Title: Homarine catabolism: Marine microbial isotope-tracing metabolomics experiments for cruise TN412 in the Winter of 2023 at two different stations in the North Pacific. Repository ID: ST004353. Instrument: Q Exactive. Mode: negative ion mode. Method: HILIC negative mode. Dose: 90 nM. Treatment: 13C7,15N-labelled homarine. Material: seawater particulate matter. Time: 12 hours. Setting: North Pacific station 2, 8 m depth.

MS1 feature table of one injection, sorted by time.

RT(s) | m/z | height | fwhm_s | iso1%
1399 | 138.913 | 4.5e4 | 16 | -
1400 | 135.067 | 9.3e4 | 6 | -
1400 | 192.972 | 5.2e4 | 34 | -
1400 | 243.100 | 5.1e4 | 21 | -
1400 | 126.066 | 4.9e4 | 44 | -
1401 | 75.993 | 2.1e5 | 126 | -
1401 | 174.067 | 1.2e5 | 28 | -
1401 | 190.918 | 8.3e4 | 16 | -
1401 | 61.027 | 7.2e4 | 36 | -
1401 | 129.055 | 5.2e4 | 12 | -
1401 | 142.061 | 4.9e4 | 28 | -
1401 | 235.083 | 4.4e4 | 16 | -
1401 | 118.029 | 4.3e4 | 21 | -
1402 | 75.008 | 4.3e5 | 46 | -
1402 | 189.078 | 2.6e5 | 72 | -
1402 | 137.046 | 2.0e5 | 29 | -
1402 | 201.078 | 1.1e5 | 67 | -
1402 | 219.088 | 1.0e5 | 6 | -
1402 | 172.051 | 9.3e4 | 17 | -
1402 | 143.035 | 8.2e4 | 21 | -
1402 | 122.071 | 6.2e4 | 60 | -
1402 | 246.100 | 5.2e4 | 18 | -
1402 | 192.041 | 5.0e4 | 29 | -
1403 | 113.035 | 4.6e5 | 23 | -
1403 | 112.039 | 2.2e5 | 46 | -
1403 | 104.024 | 1.7e5 | 17 | -
1403 | 100.003 | 1.4e5 | 18 | -
1403 | 117.020 | 1.4e5 | 30 | -
1403 | 119.035 | 8.9e4 | 31 | -
1403 | 164.939 | 8.6e4 | 33 | -
1403 | 80.024 | 7.4e4 | 24 | -
1403 | 196.062 | 6.6e4 | 39 | -
1403 | 169.051 | 5.7e4 | 17 | -
1403 | 164.065 | 5.6e4 | 31 | -
1403 | 82.016 | 5.5e4 | 8 | -
1403 | 131.043 | 4.6e4 | 7 | -
1403 | 151.070 | 4.6e4 | 19 | -
1403 | 161.035 | 4.1e4 | 13 | -
1406 | 78.958 | 4.2e4 | 25 | -
1407 | 110.035 | 4.3e5 | 10 | -
1407 | 61.004 | 4.3e4 | 10 | -
1408 | 61.036 | 6.3e4 | 94 | -
1411 | 96.008 | 4.3e5 | 26 | -
1411 | 70.029 | 6.1e4 | 7 | -
1412 | 226.073 | 5.2e4 | 78 | -
1412 | 100.998 | 4.1e4 | 10 | -
1413 | 135.055 | 2.1e5 | 36 | -
1413 | 61.017 | 2.1e5 | 5 | -
1413 | 97.003 | 1.8e5 | 24 | -
1413 | 108.056 | 1.5e5 | 38 | -
1413 | 214.082 | 1.2e5 | 9 | -
1413 | 122.966 | 6.6e4 | 9 | -
1413 | 68.024 | 5.9e4 | 8 | -
1413 | 195.088 | 5.8e4 | 16 | -
1413 | 64.005 | 5.5e4 | 20 | -
1413 | 223.083 | 4.8e4 | 24 | -
1413 | 179.046 | 4.7e4 | 17 | -
1413 | 117.029 | 4.3e4 | 8 | -
1414 | 64.018 | 5.4e4 | 11 | -
1416 | 61.017 | 4.6e5 | 7 | -
1417 | 150.959 | 6.7e4 | 64 | -
1418 | 94.979 | 4.7e5 | 60 | -
1419 | 61.002 | 1.4e5 | 9 | -
1419 | 120.971 | 4.3e4 | 7 | -
1420 | 61.027 | 5.9e4 | 18 | -
1420 | 139.062 | 5.1e4 | 67 | -
1420 | 188.046 | 4.7e4 | 16 | -
1421 | 66.017 | 5.9e4 | 24 | -
1421 | 174.078 | 5.6e4 | 6 | -
1422 | 164.057 | 4.8e4 | 20 | -
1422 | 164.065 | 4.7e4 | 19 | -
1422 | 215.009 | 5.3e4 | 6 | -
1422 | 110.037 | 4.7e4 | 21 | -
1422 | 158.072 | 4.3e4 | 10 | -
1423 | 84.008 | 1.9e5 | 38 | -
1423 | 80.000 | 5.1e4 | 31 | -
1426 | 214.080 | 1.3e5 | 28 | -
1427 | 192.041 | 6.3e4 | 7 | -
1427 | 185.046 | 5.9e4 | 52 | -
1427 | 120.027 | 5.0e4 | 19 | -
1427 | 169.051 | 4.5e4 | 7 | -
1427 | 153.049 | 4.4e4 | 5 | -
1427 | 176.082 | 4.4e4 | 9 | -
1427 | 246.100 | 4.3e4 | 15 | -
1427 | 262.095 | 4.2e4 | 6 | -
1428 | 94.029 | 3.7e5 | 55 | -
1428 | 94.992 | 3.4e5 | 106 | -
1428 | 208.072 | 4.5e4 | 6 | -
1429 | 155.045 | 1.4e5 | 35 | -
1429 | 220.916 | 6.2e4 | 23 | -
1429 | 125.071 | 5.9e4 | 85 | -
1430 | 94.963 | 7.0e4 | 67 | -
1430 | 138.038 | 5.3e4 | 4 | -
1430 | 176.065 | 4.8e4 | 11 | -
1431 | 114.019 | 3.5e5 | 32 | -
1432 | 76.990 | 2.6e5 | 56 | -
1432 | 97.003 | 1.6e5 | 4 | -
1432 | 138.019 | 1.1e5 | 25 | -
1432 | 117.020 | 8.0e4 | 5 | -
1432 | 280.906 | 6.7e4 | 28 | -
1433 | 61.027 | 7.1e4 | 18 | -
1433 | 124.022 | 4.2e4 | 21 | -
1435 | 256.891 | 6.3e4 | 56 | -
1436 | 61.017 | 2.1e5 | 12 | -
1436 | 222.915 | 5.0e4 | 19 | -
1437 | 83.032 | 5.8e4 | 43 | -
1437 | 286.889 | 5.8e4 | 18 | -
1437 | 185.082 | 4.8e4 | 15 | -
1437 | 122.966 | 4.5e4 | 11 | -
1438 | 197.068 | 4.5e4 | 30 | -
1439 | 141.001 | 1.0e5 | 10 | -
1439 | 283.880 | 7.1e4 | 12 | -
1439 | 162.078 | 5.5e4 | 17 | -
1439 | 80.013 | 5.4e4 | 29 | -
1440 | 124.003 | 5.0e4 | 18 | -
1440 | 314.881 | 4.9e4 | 30 | -
1441 | 100.003 | 2.6e5 | 29 | -
1441 | 125.054 | 5.0e4 | 18 | -
1441 | 164.057 | 4.8e4 | 7 | -
1441 | 211.912 | 4.4e4 | 14 | -
1441 | 220.916 | 4.4e4 | 7 | -
1441 | 138.913 | 4.1e4 | 10 | -
1442 | 64.018 | 5.1e4 | 35 | -
1443 | 84.008 | 2.9e5 | 24 | -
1443 | 87.044 | 2.4e5 | 40 | -
1443 | 112.027 | 4.4e4 | 8 | -
1443 | 109.023 | 4.3e4 | 26 | -
1444 | 61.017 | 3.4e5 | 9 | -
1444 | 126.019 | 1.6e5 | 37 | -
1444 | 117.020 | 1.1e5 | 12 | -
1444 | 192.052 | 4.5e4 | 10 | -
1445 | 90.018 | 5.3e4 | 10 | -
1446 | 233.068 | 4.5e4 | 18 | -
1447 | 174.041 | 4.2e4 | 32 | -
1447 | 106.016 | 6.5e4 | 15 | -
1447 | 142.014 | 5.2e4 | 8 | -
1448 | 117.020 | 1.1e5 | 19 | -
1449 | 253.902 | 6.4e4 | 16 | -
1449 | 146.054 | 4.3e4 | 17 | -
1450 | 210.059 | 1.4e5 | 37 | -
1451 | 169.061 | 7.0e4 | 67 | -
1451 | 152.034 | 4.3e4 | 14 | -
1452 | 192.041 | 7.8e4 | 46 | -
1452 | 168.077 | 7.0e4 | 26 | -
1452 | 219.052 | 5.2e4 | 20 | -
1452 | 159.040 | 5.1e4 | 18 | -
1452 | 117.029 | 4.9e4 | 32 | -
1453 | 90.009 | 4.2e5 | 19 | -
1453 | 76.990 | 1.9e5 | 31 | -
1453 | 106.016 | 5.7e4 | 6 | -
1453 | 114.038 | 4.1e4 | 19 | -
1454 | 111.055 | 3.6e5 | 79 | -
1454 | 149.035 | 2.1e5 | 38 | -
1454 | 205.073 | 2.0e5 | 45 | -
1454 | 213.074 | 1.5e5 | 12 | -
1454 | 108.044 | 9.0e4 | 26 | -
1454 | 188.046 | 7.7e4 | 7 | -
1454 | 228.089 | 7.0e4 | 26 | -
1454 | 80.000 | 6.2e4 | 28 | -
1454 | 129.055 | 5.2e4 | 51 | -
1454 | 145.040 | 5.2e4 | 16 | -
1454 | 136.039 | 5.1e4 | 22 | -
1454 | 225.063 | 4.6e4 | 6 | -
1454 | 128.009 | 4.4e4 | 27 | -
1454 | 235.083 | 4.4e4 | 12 | -
1455 | 72.992 | 4.3e5 | 33 | -
1455 | 114.019 | 4.3e5 | 22 | -
1455 | 153.041 | 6.6e4 | 52 | -
1455 | 132.029 | 5.9e4 | 13 | -
1455 | 205.159 | 5.8e4 | 24 | -
1455 | 286.889 | 4.2e4 | 10 | -
1456 | 96.959 | 1.8e5 | 26 | -
1456 | 61.005 | 5.8e4 | 44 | -
1456 | 100.022 | 4.3e4 | 6 | -
1457 | 63.961 | 8.0e4 | 23 | -
1457 | 244.903 | 6.4e4 | 8 | -
1457 | 144.019 | 5.9e4 | 74 | -
1457 | 120.027 | 4.5e4 | 26 | -
1459 | 84.020 | 2.3e5 | 6 | -
1459 | 215.057 | 4.7e4 | 11 | -
1459 | 174.030 | 5.4e4 | 49 | -
1461 | 61.001 | 2.8e5 | 7 | -
1461 | 190.062 | 1.1e5 | 74 | -
1461 | 77.990 | 5.4e4 | 13 | -
1461 | 175.025 | 4.3e4 | 16 | -
1462 | 78.918 | 1.1e5 | 22 | -
1462 | 122.071 | 4.7e4 | 15 | -
1463 | 80.916 | 1.2e5 | 43 | -
1463 | 73.040 | 4.5e4 | 8 | -
1464 | 96.027 | 7.8e4 | 69 | -
1464 | 100.998 | 6.5e4 | 20 | -
1464 | 74.019 | 5.7e4 | 23 | -
1464 | 174.041 | 5.3e4 | 26 | -
1464 | 110.037 | 4.5e4 | 7 | -
1464 | 346.878 | 4.1e4 | 11 | -
1465 | 157.025 | 4.4e4 | 33 | -
1466 | 104.024 | 1.6e5 | 29 | -
1466 | 117.029 | 5.4e4 | 18 | -
1466 | 178.025 | 5.0e4 | 18 | -
1466 | 75.019 | 5.0e4 | 22 | -
